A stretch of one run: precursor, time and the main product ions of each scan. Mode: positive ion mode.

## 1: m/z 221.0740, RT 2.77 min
(109.099, 6) (150.028, 6) (174.948, 4) (175.029, 8) (177.048, 27) (179.954, 9) (194.049, 5) (196.954, 13) (206.094, 4) (221.071, 100)

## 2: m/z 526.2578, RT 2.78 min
(130.067, 9) (179.050, 21) (186.080, 10) (219.173, 100) (220.177, 20) (308.097, 40) (309.095, 32) (441.125, 10) (506.217, 12) (526.260, 39)

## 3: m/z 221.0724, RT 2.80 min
(79.021, 88) (84.961, 66) (117.069, 69) (123.078, 88) (124.023, 91) (136.022, 97) (150.039, 100) (153.959, 72) (179.121, 88) (198.083, 81)

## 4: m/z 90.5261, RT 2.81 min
(79.017, 27) (87.006, 17) (88.023, 100)

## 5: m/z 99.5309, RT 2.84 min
(77.999, 18) (86.003, 23) (87.006, 98) (90.950, 23) (96.009, 100) (97.009, 20)

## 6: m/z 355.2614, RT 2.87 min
(136.046, 12) (159.119, 17) (173.132, 19) (193.124, 16) (213.160, 14) (314.157, 16) (336.230, 16) (342.218, 12) (353.222, 21) (355.266, 100)

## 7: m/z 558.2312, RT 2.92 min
(203.147, 8) (211.023, 8) (219.174, 100) (220.180, 10) (340.062, 34) (342.916, 8) (431.102, 10) (519.442, 8) (528.504, 16) (528.999, 7)

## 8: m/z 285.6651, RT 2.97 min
(85.065, 26) (215.118, 92) (224.124, 100) (226.117, 31) (231.948, 38) (255.056, 48) (260.144, 58) (272.157, 95) (282.154, 33) (284.151, 28)

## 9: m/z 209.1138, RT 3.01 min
(115.014, 12) (125.986, 17) (143.999, 9) (149.041, 7) (150.065, 14) (162.121, 8) (168.962, 7) (176.006, 8) (186.928, 18) (209.111, 100)

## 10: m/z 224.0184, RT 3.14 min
(134.956, 10) (144.995, 11) (149.021, 12) (158.014, 10) (166.985, 29) (180.988, 10) (190.951, 11) (200.974, 9) (203.057, 10) (224.019, 100)

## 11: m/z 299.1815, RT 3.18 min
(79.021, 8) (91.052, 8) (113.056, 8) (137.058, 7) (220.087, 10) (228.963, 7) (242.003, 8) (246.027, 9) (297.163, 9) (299.182, 100)

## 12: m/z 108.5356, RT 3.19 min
(86.987, 49) (87.008, 100) (95.009, 73) (96.010, 51)

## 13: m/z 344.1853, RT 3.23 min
(95.047, 9) (172.084, 8) (184.075, 16) (196.076, 13) (212.063, 10) (284.163, 12) (294.150, 25) (312.162, 24) (325.247, 9) (344.185, 100)

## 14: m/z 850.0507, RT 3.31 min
(136.070, 14) (147.089, 14) (180.102, 14) (628.809, 14) (676.002, 18) (740.542, 14) (784.706, 16) (807.993, 100) (809.036, 18) (850.045, 49)

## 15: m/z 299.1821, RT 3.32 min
(162.973, 16) (172.197, 18) (180.107, 12) (229.083, 10) (237.893, 12) (245.971, 10) (282.131, 10) (291.163, 10) (297.239, 11) (299.183, 100)

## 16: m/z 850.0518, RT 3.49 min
(127.036, 12) (308.824, 13) (608.274, 13) (717.399, 13) (747.979, 13) (754.048, 16) (756.389, 14) (791.854, 19) (807.998, 100) (846.390, 14)

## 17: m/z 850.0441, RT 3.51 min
(85.926, 11) (138.056, 10) (299.927, 11) (359.943, 11) (411.941, 10) (451.972, 12) (807.997, 100) (809.006, 24) (828.366, 10) (850.040, 25)

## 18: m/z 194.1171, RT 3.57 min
(82.109, 18) (131.929, 11) (133.082, 12) (135.032, 14) (135.049, 33) (136.044, 11) (160.973, 9) (180.998, 9) (194.120, 100)

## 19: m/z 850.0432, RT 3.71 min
(129.101, 15) (394.193, 9) (437.192, 100) (438.206, 31) (440.208, 14) (807.917, 9) (808.004, 56) (809.004, 21) (848.143, 10) (850.045, 27)

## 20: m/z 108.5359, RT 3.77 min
(85.947, 56) (86.001, 100) (87.006, 86) (95.010, 84) (95.991, 56) (97.982, 81) (99.011, 56) (104.017, 74) (105.014, 58) (107.015, 86)

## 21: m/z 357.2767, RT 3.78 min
(119.083, 11) (121.099, 12) (149.132, 12) (161.131, 12) (189.163, 12) (195.132, 11) (207.141, 14) (229.196, 11) (247.166, 16) (357.281, 100)

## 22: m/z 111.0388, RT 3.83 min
(78.002, 95) (87.004, 100) (88.000, 20) (96.010, 56) (97.007, 24) (98.915, 17) (99.013, 49) (99.119, 9) (99.932, 12) (106.015, 22)

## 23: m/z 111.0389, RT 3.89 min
(79.017, 76) (87.005, 100) (88.026, 27) (96.008, 75) (97.012, 47) (97.027, 41) (99.010, 50) (104.019, 27) (105.014, 50) (111.040, 26)

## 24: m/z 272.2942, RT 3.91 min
(152.945, 9) (154.983, 13) (172.997, 11) (174.958, 10) (194.953, 9) (229.063, 8) (238.081, 8) (250.969, 8) (266.984, 10) (272.292, 100)

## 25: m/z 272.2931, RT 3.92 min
(84.089, 9) (139.118, 10) (154.981, 8) (162.005, 8) (186.982, 8) (206.982, 8) (243.041, 9) (248.972, 23) (266.116, 10) (272.294, 100)

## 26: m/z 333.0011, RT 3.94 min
(116.001, 57) (176.969, 66) (176.981, 83) (178.016, 66) (209.989, 62) (216.166, 68) (230.954, 87) (248.973, 100) (273.007, 72) (291.013, 70)

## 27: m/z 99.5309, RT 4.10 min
(87.004, 80) (90.945, 31) (95.006, 54) (96.009, 100)

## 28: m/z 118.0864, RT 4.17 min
(116.006, 10) (118.086, 100)

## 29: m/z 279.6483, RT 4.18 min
(97.103, 31) (112.991, 53) (136.933, 100) (150.037, 27) (162.946, 34) (167.026, 29) (184.073, 100) (240.100, 30) (242.042, 33) (275.034, 34)

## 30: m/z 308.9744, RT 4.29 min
(136.982, 32) (154.941, 29) (170.955, 38) (240.098, 100) (248.969, 25) (268.141, 32) (274.096, 36) (277.155, 53) (285.068, 74) (286.164, 25)

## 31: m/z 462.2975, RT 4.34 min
(121.102, 7) (133.100, 14) (159.122, 9) (189.160, 8) (212.955, 7) (290.273, 7) (308.297, 12) (389.263, 8) (444.280, 11) (462.297, 100)

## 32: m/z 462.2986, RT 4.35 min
(142.025, 18) (154.942, 10) (163.146, 10) (242.259, 14) (268.016, 10) (290.288, 20) (308.296, 18) (334.998, 19) (444.295, 10) (462.294, 100)

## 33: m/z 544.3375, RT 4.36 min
(104.103, 13) (179.056, 7) (184.071, 100) (185.072, 15) (361.278, 10) (363.295, 7) (483.243, 12) (498.494, 8) (507.497, 16) (544.343, 50)

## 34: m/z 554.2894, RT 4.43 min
(155.012, 19) (172.954, 25) (329.668, 17) (385.283, 23) (413.265, 100) (496.345, 31) (497.333, 19) (536.175, 16) (552.257, 23) (554.282, 24)

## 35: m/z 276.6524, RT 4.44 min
(118.920, 46) (149.025, 29) (162.938, 30) (184.074, 69) (239.235, 39) (240.092, 31) (258.878, 43) (267.862, 30) (268.145, 100) (274.039, 36)

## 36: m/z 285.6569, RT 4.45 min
(131.068, 32) (136.930, 27) (167.047, 36) (184.053, 39) (184.074, 71) (216.984, 53) (243.038, 31) (267.144, 42) (276.852, 30) (277.152, 100)

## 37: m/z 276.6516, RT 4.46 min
(137.126, 82) (174.057, 78) (184.076, 100) (210.965, 84) (228.976, 98) (234.126, 93) (240.095, 84) (256.013, 100) (266.846, 96) (267.893, 71)

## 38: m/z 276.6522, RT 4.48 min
(119.931, 34) (149.009, 37) (166.204, 45) (184.074, 100) (205.045, 45) (214.942, 66) (222.917, 45) (240.054, 45) (247.171, 34) (255.990, 45)

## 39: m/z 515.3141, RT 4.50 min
(86.098, 10) (104.107, 32) (105.111, 7) (180.958, 4) (184.071, 7) (313.275, 12) (459.248, 63) (460.246, 5) (478.331, 11) (515.314, 100)

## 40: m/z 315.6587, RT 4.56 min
(87.024, 59) (104.107, 59) (152.948, 57) (184.074, 88) (212.237, 78) (240.984, 59) (247.002, 98) (256.008, 59) (294.107, 78) (299.203, 100)

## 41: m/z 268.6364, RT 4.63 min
(112.990, 66) (121.096, 44) (139.034, 56) (141.033, 71) (149.008, 47) (180.961, 100) (184.076, 91) (198.975, 60) (245.118, 43) (258.023, 44)

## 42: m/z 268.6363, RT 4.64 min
(112.989, 45) (125.000, 65) (136.924, 78) (156.010, 71) (170.914, 47) (190.951, 47) (210.964, 53) (213.954, 45) (221.151, 65) (226.942, 100)

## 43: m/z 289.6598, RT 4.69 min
(118.920, 52) (136.931, 53) (184.067, 84) (185.079, 52) (234.952, 58) (248.913, 50) (277.151, 72) (280.832, 83) (281.144, 100) (286.169, 73)

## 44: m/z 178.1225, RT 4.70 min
(101.003, 70) (119.043, 16) (134.954, 15) (137.068, 8) (147.006, 15) (152.964, 10) (156.973, 4) (178.120, 100)

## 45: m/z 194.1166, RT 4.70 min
(111.091, 9) (135.044, 10) (136.044, 19) (152.943, 14) (166.048, 12) (167.991, 13) (170.947, 9) (181.985, 10) (182.108, 12) (194.119, 100)

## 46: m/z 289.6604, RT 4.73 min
(143.087, 42) (220.933, 84) (230.991, 41) (237.991, 100) (240.101, 54) (256.004, 72) (265.263, 53) (275.817, 42) (277.152, 59) (278.163, 43)

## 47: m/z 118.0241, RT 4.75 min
(106.030, 90) (115.000, 72) (115.023, 92) (116.005, 100)

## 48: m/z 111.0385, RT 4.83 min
(77.996, 17) (82.063, 13) (87.003, 100) (87.042, 14) (88.006, 18) (88.023, 27) (90.037, 18) (96.010, 54) (97.024, 19) (99.012, 37)

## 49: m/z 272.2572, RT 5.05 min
(162.951, 16) (177.015, 13) (190.967, 20) (230.044, 12) (248.969, 16) (250.151, 16) (252.148, 14) (254.252, 13) (268.895, 13) (272.255, 100)

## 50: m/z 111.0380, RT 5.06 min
(79.016, 19) (87.005, 43) (88.026, 18) (96.009, 100) (97.009, 20) (97.028, 22) (99.012, 53) (105.015, 22) (106.017, 26) (108.020, 40)

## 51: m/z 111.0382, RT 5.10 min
(78.000, 13) (87.004, 100) (88.001, 11) (96.010, 86) (97.030, 12) (97.877, 5) (98.990, 9) (99.014, 48) (99.065, 5) (100.015, 7)

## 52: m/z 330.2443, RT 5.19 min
(81.069, 5) (101.042, 5) (226.254, 25) (237.182, 5) (240.268, 9) (246.090, 5) (284.244, 16) (314.089, 6) (321.127, 5) (330.247, 100)

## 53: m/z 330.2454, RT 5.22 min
(83.085, 7) (101.041, 11) (161.133, 7) (161.885, 7) (226.254, 41) (254.986, 7) (297.151, 8) (300.894, 8) (312.319, 8) (330.247, 100)

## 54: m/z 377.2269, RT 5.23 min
(101.070, 4) (207.013, 3) (252.091, 3) (301.139, 16) (315.069, 3) (342.115, 3) (353.111, 3) (354.976, 3) (375.187, 6) (377.230, 100)

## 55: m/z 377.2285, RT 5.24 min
(177.015, 4) (240.990, 4) (248.099, 4) (277.028, 5) (289.116, 4) (301.138, 15) (340.019, 6) (341.309, 4) (375.256, 11) (377.228, 100)

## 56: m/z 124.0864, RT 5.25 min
(88.024, 27) (113.037, 17) (113.962, 31) (116.970, 12) (124.088, 100)

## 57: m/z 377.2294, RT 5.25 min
(79.021, 4) (137.049, 8) (167.000, 4) (172.959, 6) (301.077, 4) (301.142, 14) (317.013, 4) (323.227, 4) (375.251, 5) (377.231, 100)

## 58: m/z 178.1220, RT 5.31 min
(76.924, 13) (84.960, 8) (101.001, 47) (102.005, 12) (119.050, 10) (126.008, 8) (135.005, 8) (135.854, 7) (168.051, 5) (178.120, 100)

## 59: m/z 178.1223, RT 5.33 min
(91.054, 8) (101.001, 4) (119.046, 7) (136.919, 6) (152.966, 6) (174.981, 9) (178.120, 100)

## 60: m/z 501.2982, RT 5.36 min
(154.946, 5) (194.998, 10) (308.944, 6) (341.304, 23) (342.309, 6) (443.250, 9) (461.265, 100) (462.264, 14) (495.247, 5) (501.303, 22)

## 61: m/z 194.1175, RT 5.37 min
(79.020, 10) (118.984, 9) (133.065, 9) (135.042, 22) (194.114, 100)

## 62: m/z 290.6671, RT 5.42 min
(128.062, 66) (137.136, 100) (139.036, 49) (149.011, 45) (159.062, 75) (184.068, 68) (214.932, 45) (240.098, 64) (266.984, 47) (275.140, 70)

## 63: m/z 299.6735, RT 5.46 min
(96.091, 54) (125.000, 35) (136.932, 63) (139.033, 100) (162.949, 42) (184.075, 89) (216.127, 38) (288.154, 45) (291.165, 55) (292.164, 40)

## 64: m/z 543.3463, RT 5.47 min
(104.107, 29) (146.981, 26) (184.070, 23) (240.100, 13) (341.306, 23) (477.222, 19) (487.277, 100) (488.279, 18) (495.237, 19) (543.342, 65)

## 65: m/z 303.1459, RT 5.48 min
(88.039, 63) (118.920, 43) (124.999, 45) (136.930, 68) (154.942, 41) (184.073, 86) (210.969, 53) (279.146, 56) (291.166, 100) (299.672, 45)

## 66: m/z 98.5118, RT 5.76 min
(80.973, 17) (86.002, 51) (87.005, 40) (96.006, 100)

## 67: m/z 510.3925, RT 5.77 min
(86.098, 24) (104.108, 52) (125.001, 18) (140.074, 19) (184.074, 66) (240.094, 22) (463.769, 18) (508.336, 27) (508.376, 54) (510.396, 100)

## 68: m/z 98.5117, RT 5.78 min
(87.004, 90) (95.981, 32) (96.008, 100)

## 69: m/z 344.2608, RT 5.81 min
(125.131, 13) (190.976, 12) (210.910, 10) (224.169, 9) (241.271, 11) (255.211, 9) (298.257, 35) (308.668, 19) (327.240, 19) (344.260, 100)

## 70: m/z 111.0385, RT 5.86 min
(78.000, 11) (87.003, 76) (88.023, 23) (96.008, 100) (97.010, 49) (99.012, 19) (100.010, 10)

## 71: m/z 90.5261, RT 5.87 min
(79.018, 10) (82.988, 6) (87.004, 43) (88.023, 100)

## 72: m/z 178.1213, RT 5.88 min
(98.988, 8) (101.002, 22) (101.072, 6) (119.050, 7) (134.011, 6) (135.007, 7) (153.938, 10) (169.952, 7) (178.124, 100)

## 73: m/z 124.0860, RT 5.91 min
(88.023, 15) (90.022, 19) (91.025, 18) (120.957, 12) (124.084, 100)

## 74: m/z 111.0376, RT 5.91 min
(87.003, 65) (89.999, 9) (96.010, 100) (99.012, 59) (99.870, 9) (99.948, 11) (100.031, 7) (106.014, 22) (107.022, 13) (109.015, 14)

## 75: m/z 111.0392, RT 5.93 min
(78.998, 9) (79.019, 41) (87.005, 100) (88.024, 33) (91.030, 14) (96.002, 21) (99.012, 56) (106.007, 12) (108.010, 15)

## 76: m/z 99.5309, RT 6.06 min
(77.992, 17) (87.003, 100) (88.023, 12) (89.000, 13) (92.951, 15) (95.010, 13) (96.009, 43) (97.009, 15) (97.025, 22)

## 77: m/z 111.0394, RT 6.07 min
(85.958, 13) (86.928, 11) (87.005, 100) (88.006, 19) (96.009, 99) (97.019, 11) (98.010, 13) (99.014, 12) (105.009, 12) (108.018, 10)

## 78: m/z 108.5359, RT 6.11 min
(77.004, 33) (77.992, 28) (86.005, 23) (86.880, 23) (96.008, 100) (100.139, 10) (104.013, 32)

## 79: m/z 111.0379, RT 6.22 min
(82.026, 23) (87.005, 100) (88.024, 22) (96.010, 80) (97.009, 39) (98.004, 20) (100.030, 16) (102.033, 23) (106.015, 33) (108.003, 22)

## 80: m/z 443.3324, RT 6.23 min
(177.018, 5) (194.016, 6) (264.266, 5) (313.948, 4) (368.198, 5) (408.785, 6) (418.653, 6) (419.788, 5) (441.333, 7) (443.335, 100)

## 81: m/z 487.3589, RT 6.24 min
(133.030, 9) (205.089, 12) (212.025, 8) (256.973, 7) (313.266, 8) (316.317, 6) (321.207, 6) (325.220, 7) (367.198, 7) (487.359, 100)

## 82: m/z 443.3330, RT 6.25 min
(124.109, 10) (164.938, 9) (165.011, 10) (300.915, 11) (302.953, 9) (317.040, 12) (335.165, 15) (349.226, 15) (414.691, 10) (443.333, 100)

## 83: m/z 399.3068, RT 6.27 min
(124.847, 13) (125.041, 13) (149.015, 13) (222.070, 14) (226.168, 14) (264.963, 13) (331.219, 13) (339.228, 20) (357.218, 17) (399.308, 100)

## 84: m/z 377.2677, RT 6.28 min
(195.125, 18) (209.946, 6) (223.080, 6) (223.988, 6) (280.028, 7) (329.226, 7) (334.118, 7) (337.206, 10) (375.256, 13) (377.264, 100)

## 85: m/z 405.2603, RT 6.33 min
(174.063, 16) (175.031, 11) (184.086, 13) (276.868, 12) (364.024, 14) (384.770, 18) (395.282, 16) (403.265, 17) (403.291, 19) (405.260, 100)

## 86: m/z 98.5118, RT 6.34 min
(81.960, 57) (87.002, 91) (96.008, 100) (96.998, 63)

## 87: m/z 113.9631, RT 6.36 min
(84.947, 9) (90.946, 4) (113.964, 100)

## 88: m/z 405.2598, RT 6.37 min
(169.106, 10) (266.158, 9) (301.151, 9) (319.153, 8) (363.147, 8) (364.127, 10) (369.826, 8) (385.270, 8) (403.235, 8) (405.261, 100)

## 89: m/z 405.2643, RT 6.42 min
(136.999, 15) (137.048, 16) (205.061, 19) (337.746, 25) (349.230, 18) (383.279, 15) (386.758, 26) (395.759, 26) (403.270, 21) (405.262, 100)

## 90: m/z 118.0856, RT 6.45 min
(98.983, 8) (118.085, 100)

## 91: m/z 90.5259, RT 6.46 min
(79.014, 13) (87.006, 22) (87.883, 7) (88.024, 100)

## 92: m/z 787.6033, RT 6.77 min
(184.073, 100) (185.076, 7) (339.291, 3) (603.543, 9) (604.536, 3) (605.549, 37) (606.555, 11) (783.590, 3) (784.587, 7) (787.602, 13)

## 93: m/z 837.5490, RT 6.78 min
(184.071, 93) (185.077, 20) (341.305, 18) (575.493, 22) (576.506, 22) (577.523, 46) (651.537, 100) (652.542, 32) (653.541, 36) (655.569, 54)

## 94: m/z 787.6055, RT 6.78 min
(125.000, 6) (184.073, 100) (185.074, 8) (352.283, 4) (603.534, 6) (605.551, 36) (606.554, 10) (783.582, 6) (784.582, 4) (787.600, 6)

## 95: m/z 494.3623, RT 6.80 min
(124.996, 13) (155.012, 12) (322.350, 37) (340.368, 21) (341.372, 15) (369.695, 11) (427.247, 10) (451.313, 11) (461.116, 10) (494.360, 100)

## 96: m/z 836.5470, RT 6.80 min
(184.071, 100) (575.502, 36) (577.513, 75) (651.539, 71) (652.536, 51) (653.550, 25) (655.566, 39) (834.485, 19) (834.602, 25) (836.551, 34)

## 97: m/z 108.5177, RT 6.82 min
(86.003, 93) (87.005, 73) (95.996, 57) (96.008, 80) (105.019, 100)

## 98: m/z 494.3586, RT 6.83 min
(214.937, 13) (221.142, 12) (256.937, 11) (286.031, 11) (322.341, 32) (340.073, 13) (340.357, 16) (371.255, 13) (434.053, 12) (494.360, 100)

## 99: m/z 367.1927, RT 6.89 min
(112.084, 9) (117.071, 9) (173.815, 11) (197.019, 8) (231.055, 8) (267.091, 8) (317.171, 8) (365.131, 13) (365.260, 9) (367.198, 100)

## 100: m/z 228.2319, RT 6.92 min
(84.083, 13) (90.978, 5) (95.086, 6) (111.120, 5) (117.067, 7) (125.095, 5) (140.997, 6) (155.082, 5) (161.947, 6) (228.231, 100)

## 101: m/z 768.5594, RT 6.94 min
(184.072, 47) (203.183, 12) (341.307, 41) (626.545, 13) (627.534, 100) (628.542, 55) (709.523, 15) (759.524, 13) (766.542, 20) (768.563, 72)

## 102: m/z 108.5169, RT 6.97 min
(87.002, 11) (95.012, 10) (96.013, 9) (96.512, 11) (97.514, 17) (98.512, 100) (106.517, 24) (106.671, 15)

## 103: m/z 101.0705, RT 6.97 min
(79.020, 10) (88.004, 11) (97.031, 29) (98.015, 18) (101.069, 100)

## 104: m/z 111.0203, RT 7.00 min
(78.000, 10) (87.005, 100) (88.024, 19) (96.009, 58) (97.006, 11) (99.013, 8) (99.946, 7) (100.012, 11) (106.014, 10) (109.035, 10)

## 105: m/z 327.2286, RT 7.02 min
(156.202, 9) (177.171, 7) (183.112, 9) (187.145, 7) (229.154, 8) (251.002, 7) (269.142, 7) (286.309, 9) (308.094, 9) (327.232, 100)

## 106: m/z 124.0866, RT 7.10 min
(113.962, 6) (124.086, 100)

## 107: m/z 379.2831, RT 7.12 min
(145.043, 9) (179.141, 8) (184.074, 13) (304.052, 9) (337.161, 11) (337.204, 17) (355.089, 7) (357.849, 9) (376.777, 12) (379.280, 100)

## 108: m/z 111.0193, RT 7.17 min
(87.004, 100) (87.996, 14) (96.009, 77) (97.005, 13) (97.028, 19) (99.015, 28) (106.016, 10) (108.014, 32)

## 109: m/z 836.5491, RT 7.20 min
(184.073, 65) (341.302, 20) (575.525, 12) (577.516, 55) (651.536, 100) (652.550, 59) (653.536, 14) (655.572, 13) (834.576, 17) (836.545, 62)

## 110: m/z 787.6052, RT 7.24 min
(184.073, 100) (185.076, 7) (603.531, 5) (605.549, 17) (606.554, 7) (783.576, 4) (784.570, 3) (787.605, 9)

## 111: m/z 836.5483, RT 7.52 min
(184.072, 81) (575.504, 22) (577.518, 66) (578.520, 25) (651.533, 100) (652.538, 48) (655.558, 28) (832.585, 16) (833.595, 16) (836.555, 53)

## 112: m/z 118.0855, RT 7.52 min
(78.039, 5) (118.085, 100)

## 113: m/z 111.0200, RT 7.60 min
(87.006, 100) (96.008, 92) (96.118, 30) (97.013, 64) (99.014, 89) (105.015, 30) (107.012, 45) (109.040, 28)

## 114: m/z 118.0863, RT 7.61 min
(112.953, 5) (118.085, 100)

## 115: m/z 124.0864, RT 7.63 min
(116.971, 4) (124.086, 100)

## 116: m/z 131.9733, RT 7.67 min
(96.998, 41) (98.006, 41) (98.996, 27) (101.008, 57) (106.014, 26) (107.018, 31) (109.022, 81) (110.016, 52) (111.021, 100) (113.069, 26)

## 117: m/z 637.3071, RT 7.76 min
(147.112, 7) (239.054, 8) (301.207, 8) (337.020, 9) (339.233, 10) (393.087, 25) (525.179, 14) (581.242, 46) (582.249, 10) (637.304, 100)

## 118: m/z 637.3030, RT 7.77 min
(163.013, 16) (239.047, 14) (314.171, 15) (337.026, 53) (393.085, 27) (394.085, 17) (525.182, 16) (581.235, 100) (582.248, 25) (637.310, 93)

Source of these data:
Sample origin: Mus musculus
Acquired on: maXis
This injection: health: autism spectrum disorder model
Data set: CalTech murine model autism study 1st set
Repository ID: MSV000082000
